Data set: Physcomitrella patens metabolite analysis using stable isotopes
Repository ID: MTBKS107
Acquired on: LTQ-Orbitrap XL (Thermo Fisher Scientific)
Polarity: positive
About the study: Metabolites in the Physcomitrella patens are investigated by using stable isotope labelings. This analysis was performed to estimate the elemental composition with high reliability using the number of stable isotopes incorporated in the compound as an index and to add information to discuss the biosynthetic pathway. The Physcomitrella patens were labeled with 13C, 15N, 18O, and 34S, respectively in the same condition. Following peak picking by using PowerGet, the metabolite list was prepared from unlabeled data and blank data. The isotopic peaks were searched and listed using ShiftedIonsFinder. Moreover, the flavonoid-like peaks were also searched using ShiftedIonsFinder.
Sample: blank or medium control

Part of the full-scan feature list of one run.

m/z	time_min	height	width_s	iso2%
228.203	35.54	8.3e3	20	-
229.193	35.54	4.4e3	15	-
648.395	35.54	3.9e3	98	-
228.200	35.59	1.0e4	28	-
175.148	35.59	7.5e3	18	-
223.169	35.59	4.1e3	20	-
229.180	35.63	1.3e4	23	-
193.159	35.63	1.2e4	23	-
328.121	35.63	7.3e3	23	-
281.051	35.63	5.9e3	408	-
259.238	35.63	5.3e3	18	-
227.164	35.63	5.3e3	260	-
223.067	35.63	5.1e3	23	-
315.264	35.63	4.2e3	18	-
232.980	35.67	1.2e4	15	-
228.191	35.67	1.2e4	20	-
301.285	35.67	8.3e3	20	-
228.188	35.67	8.3e3	20	-
182.588	35.67	7.6e3	18	-
426.289	35.67	5.7e3	157	-
144.982	35.67	4.9e3	59	-
389.236	35.67	4.7e3	520	-
266.233	35.67	4.5e3	15	-
209.117	35.67	4.2e3	59	-
183.989	35.67	4.2e3	249	-
157.122	35.67	3.4e3	23	-
188.640	35.67	3.2e3	13	-
224.186	35.67	3.1e3	64	-
434.311	35.71	8.8e3	179	-
198.395	35.71	5.3e3	20	-
433.299	35.71	5.2e3	56	-
566.353	35.71	4.0e3	97	-
149.045	35.71	3.7e3	28	-
508.275	35.71	3.5e3	10	-
435.279	35.71	3.4e3	10	-
344.207	35.75	9.8e3	642	-
359.299	35.75	5.0e3	244	-
403.233	35.75	4.5e3	128	-
496.312	35.75	3.9e3	69	-
523.331	35.75	3.7e3	51	-
401.217	35.75	3.6e3	31	-
371.207	35.75	3.5e3	31	-
407.283	35.75	3.2e3	25	-
386.254	35.80	1.2e4	585	-
634.380	35.80	6.5e3	189	-
620.364	35.80	6.0e3	91	-
400.233	35.80	5.9e3	753	-
399.238	35.80	5.7e3	116	-
596.364	35.80	5.1e3	409	-
394.280	35.80	4.6e3	84	-
524.307	35.80	4.1e3	388	-
505.320	35.80	4.1e3	106	-
415.233	35.80	4.1e3	99	-
196.091	35.80	4.0e3	109	-
500.285	35.80	3.8e3	20	-
373.278	35.80	3.7e3	43	-
109.101	35.80	3.5e3	41	-
646.380	35.80	3.3e3	31	-
174.953	35.80	3.0e3	23	-
188.621	35.80	3.0e3	25	-
521.315	35.84	3.5e3	67	-
546.291	35.84	3.4e3	64	-
464.322	35.97	8.4e3	398	-
217.180	35.97	7.0e3	10	-
356.243	35.97	5.0e3	221	-
384.238	35.97	4.3e3	23	-
650.411	35.97	4.2e3	31	-
510.291	35.97	3.9e3	51	-
188.637	35.97	3.3e3	118	-
476.249	35.97	3.2e3	33	-
223.060	35.97	3.1e3	21	-
255.123	36.01	4.3e3	61	-
149.023	36.01	3.7e3	31	-
315.217	36.01	3.6e3	31	-
407.247	36.01	3.6e3	69	-
558.364	36.05	3.3e3	23	-
622.380	36.10	5.0e3	90	-
507.336	36.10	4.3e3	82	-
225.112	36.10	4.1e3	177	-
465.289	36.10	4.1e3	87	-
581.345	36.10	3.5e3	28	-
519.336	36.10	3.4e3	15	-
426.306	36.14	5.3e3	23	-
317.090	36.14	4.7e3	141	-
342.254	36.14	4.6e3	39	-
534.364	36.14	4.3e3	221	-
463.274	36.14	4.1e3	21	-
290.160	36.14	4.1e3	10	-
281.175	36.14	3.9e3	26	-
516.353	36.14	3.8e3	23	-
434.293	36.14	3.8e3	54	-
451.310	36.14	3.7e3	23	-
121.101	36.14	3.4e3	15	-
272.222	36.18	7.4e3	21	-
588.338	36.18	4.3e3	117	-
276.217	36.18	3.8e3	56	-
560.379	36.18	3.7e3	139	-
404.301	36.18	3.6e3	49	-
590.317	36.18	3.0e3	28	-
198.397	36.22	5.3e3	39	-
648.396	36.22	4.5e3	49	-
566.317	36.22	3.9e3	82	-
492.353	36.22	3.4e3	33	-
353.235	36.22	3.3e3	41	-
267.196	36.22	3.2e3	31	-
154.967	36.22	2.9e3	21	-
302.233	36.27	1.1e4	51	-
257.175	36.27	6.3e3	186	-
544.348	36.27	4.7e3	95	-
344.280	36.27	4.6e3	146	-
534.291	36.27	4.6e3	527	-
632.364	36.27	4.3e3	39	-
151.112	36.27	3.3e3	33	-
402.212	36.31	3.5e3	10	-
222.149	36.31	3.4e3	21	-
343.175	36.31	3.3e3	23	-
273.258	36.31	3.1e3	18	-
638.411	36.31	3.1e3	21	-
373.241	36.35	9.4e3	455	-
446.239	36.35	5.0e3	507	-
333.210	36.35	4.1e3	46	-
408.223	36.35	3.4e3	23	-
520.276	36.35	3.4e3	51	-
652.390	36.35	2.9e3	23	-
286.238	36.44	7.2e3	139	-
550.359	36.44	6.6e3	154	-
418.316	36.44	4.8e3	56	-
467.305	36.44	4.5e3	26	-
618.348	36.44	4.0e3	62	-
383.243	36.44	3.5e3	59	-
184.112	36.44	3.2e3	41	-
188.621	36.44	3.1e3	61	-
646.380	36.44	3.1e3	13	-
188.617	36.44	2.9e3	67	-
111.080	36.48	3.4e3	53	-
346.186	36.52	3.7e3	36	-
199.169	36.52	3.3e3	51	-
279.207	36.57	9.6e3	10	-
279.093	36.57	5.3e3	10	-
606.385	36.57	4.4e3	122	-
378.285	36.57	4.3e3	33	-
558.327	36.57	4.2e3	36	-
370.222	36.57	3.8e3	26	-
604.333	36.57	3.8e3	91	-
419.247	36.57	3.5e3	49	-
316.176	36.57	3.2e3	54	-
121.101	36.57	3.1e3	18	-
492.353	36.61	3.5e3	21	-
372.202	36.61	3.2e3	31	-
225.185	36.61	3.0e3	23	-
355.230	36.65	1.0e4	506	-
530.296	36.70	4.7e3	203	-
560.379	36.70	4.7e3	15	-
618.385	36.70	4.2e3	82	-
223.169	36.70	3.9e3	57	-
386.290	36.70	3.7e3	51	-
281.175	36.70	3.6e3	93	-
464.249	36.70	3.3e3	77	-
403.252	36.70	3.3e3	15	-
486.270	36.70	3.2e3	15	-
520.275	36.70	3.0e3	18	-
558.364	36.70	3.0e3	26	-
198.185	36.74	7.3e3	13	-
229.180	36.74	5.6e3	28	-
322.186	36.74	4.0e3	41	-
514.301	36.74	2.9e3	38	-
516.353	36.78	3.4e3	23	-
253.216	36.82	4.0e3	35	-
174.953	36.82	3.9e3	111	-
560.307	36.82	3.8e3	20	-
508.275	36.82	3.7e3	44	-
476.249	36.82	3.6e3	30	-
544.312	36.82	3.1e3	18	-
442.293	36.87	5.5e3	175	-
472.250	36.87	4.4e3	66	-
650.375	36.87	3.9e3	15	-
377.236	36.87	3.8e3	27	-
222.149	36.87	3.2e3	54	-
316.093	36.91	7.1e3	337	-
342.228	36.91	5.4e3	453	-
313.165	36.91	4.1e3	236	-
433.299	36.91	3.9e3	67	-
125.986	36.95	4.9e3	86	-
201.112	36.95	4.6e3	172	-
178.036	36.95	4.5e3	85	-
500.286	36.95	3.1e3	18	-
425.136	37.03	1.3e4	12	-
369.170	37.03	1.2e4	12	-
488.264	37.03	1.1e4	10	-
281.102	37.03	1.1e4	12	-
105.070	37.03	1.0e4	10	-
283.154	37.03	9.4e3	513	-
221.053	37.03	7.6e3	12	-
198.401	37.03	6.7e3	24	-
255.232	37.03	4.3e3	99	-
188.642	37.03	3.6e3	67	-
188.608	37.03	3.2e3	26	-
581.345	37.03	3.2e3	14	-
578.240	37.07	4.0e3	29	-
188.606	37.07	2.9e3	26	-
